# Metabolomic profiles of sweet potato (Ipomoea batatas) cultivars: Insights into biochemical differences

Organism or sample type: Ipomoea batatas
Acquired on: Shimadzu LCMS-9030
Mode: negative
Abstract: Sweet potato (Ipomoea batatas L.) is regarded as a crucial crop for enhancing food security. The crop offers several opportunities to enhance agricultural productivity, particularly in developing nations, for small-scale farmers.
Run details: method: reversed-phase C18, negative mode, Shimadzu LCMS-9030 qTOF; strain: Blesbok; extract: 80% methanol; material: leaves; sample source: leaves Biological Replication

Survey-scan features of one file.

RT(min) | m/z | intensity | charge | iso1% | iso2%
1.59 | 437.0415 | 1.8e3 | - | - | -
1.59 | 353.6090 | 1.3e3 | - | - | -
1.59 | 365.0011 | 1.2e3 | - | - | -
1.59 | 353.5857 | 1.0e3 | - | - | -
1.60 | 691.1535 | 1.5e3 | - | - | -
1.60 | 438.0662 | 9.2e2 | - | - | -
1.61 | 443.0581 | 1.8e3 | - | - | -
1.61 | 465.1259 | 1.0e3 | - | - | -
1.61 | 353.2003 | 1.8e3 | - | - | -
1.62 | 353.7095 | 9.6e2 | - | - | -
1.63 | 365.0166 | 1.9e3 | - | - | -
1.66 | 400.0528 | 9.4e2 | - | - | -
1.67 | 299.0776 | 1.3e3 | - | - | -
1.68 | 375.0313 | 1.6e3 | - | - | -
1.68 | 383.0626 | 1.6e3 | - | - | -
1.69 | 404.0846 | 1.2e3 | - | - | -
1.71 | 337.0566 | 8.6e2 | - | - | -
1.72 | 448.1186 | 9.1e2 | - | - | -
1.73 | 377.0800 | 1.2e3 | - | - | -
1.75 | 409.0761 | 1.4e3 | - | - | -
1.75 | 461.1316 | 1.4e3 | - | - | -
1.76 | 379.0689 | 1.0e3 | - | - | -
1.79 | 219.0510 | 2.1e3 | - | - | -
1.79 | 238.0724 | 9.5e2 | - | - | -
1.81 | 365.0017 | 2.0e3 | - | - | -
1.83 | 377.0844 | 1.1e3 | - | - | -
1.84 | 503.1418 | 1.9e3 | 1 | 33 | -
1.90 | 396.0554 | 1.9e3 | - | - | -
1.92 | 293.1241 | 9.1e2 | - | - | -
1.93 | 379.0653 | 2.3e3 | - | - | -
1.93 | 173.0453 | 1.5e3 | - | - | -
1.98 | 533.1313 | 2.4e3 | - | - | -
2.00 | 534.1349 | 8.7e2 | - | - | -
2.00 | 336.0683 | 8.3e2 | - | - | -
2.01 | 459.1513 | 1.3e3 | - | - | -
2.01 | 321.1017 | 3.0e3 | 1 | 18 | -
2.02 | 334.0703 | 1.8e3 | - | - | -
2.03 | 405.0600 | 2.5e3 | - | - | -
2.03 | 344.0996 | 2.0e3 | - | - | -
2.04 | 343.1015 | 1.2e3 | - | - | -
